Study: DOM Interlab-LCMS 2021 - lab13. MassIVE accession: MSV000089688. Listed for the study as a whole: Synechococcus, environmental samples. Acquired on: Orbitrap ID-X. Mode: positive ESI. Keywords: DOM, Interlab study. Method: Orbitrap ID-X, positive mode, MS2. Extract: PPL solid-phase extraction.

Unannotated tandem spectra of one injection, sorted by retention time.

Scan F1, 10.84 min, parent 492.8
81.2 / 3,
85.1 / 6,
95.2 / 5,
102.2 / 4,
109.2 / 4,
113.1 / 6,
131.2 / 5,
155.2 / 8,
173.2 / 8,
254.5 / 5,
266.5 / 7,
284.6 / 58,
285.6 / 13,
302.6 / 57,
303.6 / 11,
308.6 / 4,
326.6 / 12,
344.7 / 8,
367.7 / 10,
368.7 / 4,
438.8 / 5,
456.8 / 10,
457.8 / 3,
474.8 / 13,
475.7 / 4,
475.8 / 5,
492.7 / 4,
492.8 / 100

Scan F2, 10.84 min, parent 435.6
173.5 / 31,
272.5 / 38,
274.5 / 25,
283.4 / 19,
325.5 / 19,
341.5 / 19,
343.5 / 21,
357.6 / 16,
359.5 / 16,
371.5 / 24,
387.6 / 32,
401.6 / 20,
403.6 / 34,
403.6 / 17,
419.6 / 31,
435.6 / 100,
435.7 / 47,
435.8 / 10,
435.8 / 25

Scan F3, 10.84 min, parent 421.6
269.4 / 25,
283.4 / 24,
297.4 / 23,
329.5 / 37,
343.5 / 27,
345.5 / 24,
347.5 / 23,
357.5 / 25,
361.6 / 23,
371.6 / 43,
373.5 / 40,
389.6 / 52,
405.6 / 33,
405.6 / 23,
421.6 / 86,
421.6 / 100,
421.7 / 16

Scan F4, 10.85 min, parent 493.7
95.2 / 9,
284.6 / 16,
285.6 / 41,
302.6 / 16,
303.6 / 43,
327.6 / 12,
345.7 / 9,
368.7 / 9,
383.6 / 8,
399.6 / 9,
399.6 / 9,
413.6 / 7,
417.6 / 10,
427.6 / 10,
427.6 / 13,
445.6 / 23,
445.7 / 18,
457.8 / 13,
459.7 / 9,
459.7 / 17,
461.7 / 9,
475.8 / 13,
477.7 / 15,
477.7 / 10,
493.7 / 21,
493.7 / 28,
493.8 / 8,
493.8 / 100

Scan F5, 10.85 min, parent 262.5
57.1 / 16,
71.2 / 11,
89.1 / 39,
91.1 / 3,
119.2 / 3,
133.2 / 4,
147.3 / 3,
151.2 / 19,
161.3 / 3,
173.5 / 6,
173.5 / 5,
189.3 / 3,
203.3 / 8,
231.3 / 3,
231.4 / 5,
262.5 / 100

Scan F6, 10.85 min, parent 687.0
80.2 / 12,
86.2 / 12,
94.9 / 13,
95.1 / 21,
95.2 / 18,
103.7 / 15,
109.2 / 13,
137.2 / 100,
146.8 / 12,
146.8 / 16,
147.2 / 13,
163.2 / 16,
163.3 / 16,
165.3 / 14,
173.5 / 15,
205.3 / 13,
239.3 / 15,
240.0 / 14,
279.4 / 13,
336.1 / 12,
387.6 / 30,
391.8 / 13,
405.7 / 35,
419.7 / 42,
587.8 / 14,
608.5 / 12,
670.9 / 14,
687.0 / 17

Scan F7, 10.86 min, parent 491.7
85.1 / 8,
95.2 / 8,
102.2 / 9,
109.2 / 8,
113.1 / 8,
155.2 / 14,
173.2 / 9,
173.5 / 21,
266.5 / 7,
284.6 / 87,
302.6 / 100,
308.6 / 8,
326.6 / 22,
344.7 / 15,
367.7 / 15,
415.6 / 9,
425.6 / 11,
443.6 / 21,
456.8 / 13,
457.7 / 11,
459.7 / 10,
473.7 / 8,
474.7 / 7,
474.8 / 22,
475.7 / 15,
491.7 / 21,
491.7 / 68,
491.7 / 27

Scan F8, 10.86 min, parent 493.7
284.6 / 16,
285.6 / 32,
303.6 / 36,
367.6 / 15,
369.5 / 15,
383.6 / 18,
385.6 / 17,
399.6 / 14,
399.6 / 14,
413.6 / 15,
415.6 / 15,
417.6 / 19,
427.6 / 17,
427.6 / 19,
443.6 / 16,
445.6 / 42,
445.7 / 33,
459.7 / 20,
459.7 / 35,
461.7 / 18,
475.7 / 16,
476.7 / 19,
477.7 / 35,
477.7 / 28,
493.7 / 77,
493.7 / 80,
493.8 / 24,
493.8 / 100

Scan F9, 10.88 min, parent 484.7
315.5 / 13,
320.6 / 100,
321.6 / 43,
322.6 / 18,
343.5 / 15,
357.5 / 14,
361.5 / 12,
375.6 / 18,
385.5 / 16,
389.6 / 16,
393.6 / 12,
403.6 / 27,
407.6 / 16,
417.6 / 21,
435.6 / 41,
435.7 / 15,
436.6 / 15,
449.7 / 19,
449.7 / 15,
453.7 / 7,
467.7 / 15,
467.7 / 9,
468.7 / 7

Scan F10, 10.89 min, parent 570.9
81.2 / 10,
119.2 / 11,
260.3 / 100,
261.3 / 14,
411.6 / 14,
429.6 / 12,
429.6 / 16,
443.6 / 12,
461.6 / 16,
461.7 / 16,
471.7 / 19,
475.7 / 11,
489.7 / 16,
489.7 / 18,
493.7 / 14,
493.7 / 10,
503.7 / 13,
503.7 / 22,
503.8 / 11,
521.7 / 32,
521.8 / 24,
522.7 / 12,
522.8 / 20,
535.7 / 16,
553.8 / 12,
554.8 / 10,
570.8 / 22,
570.9 / 47

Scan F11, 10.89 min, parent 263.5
57.1 / 41,
71.2 / 36,
89.1 / 100,
107.2 / 5,
133.2 / 10,
151.2 / 45

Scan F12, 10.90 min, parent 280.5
57.1 / 27,
71.2 / 25,
89.1 / 79,
107.2 / 5,
133.2 / 14,
151.2 / 100,
165.3 / 5,
207.3 / 6,
239.4 / 9,
248.4 / 7,
249.4 / 15,
263.5 / 6,
280.4 / 11
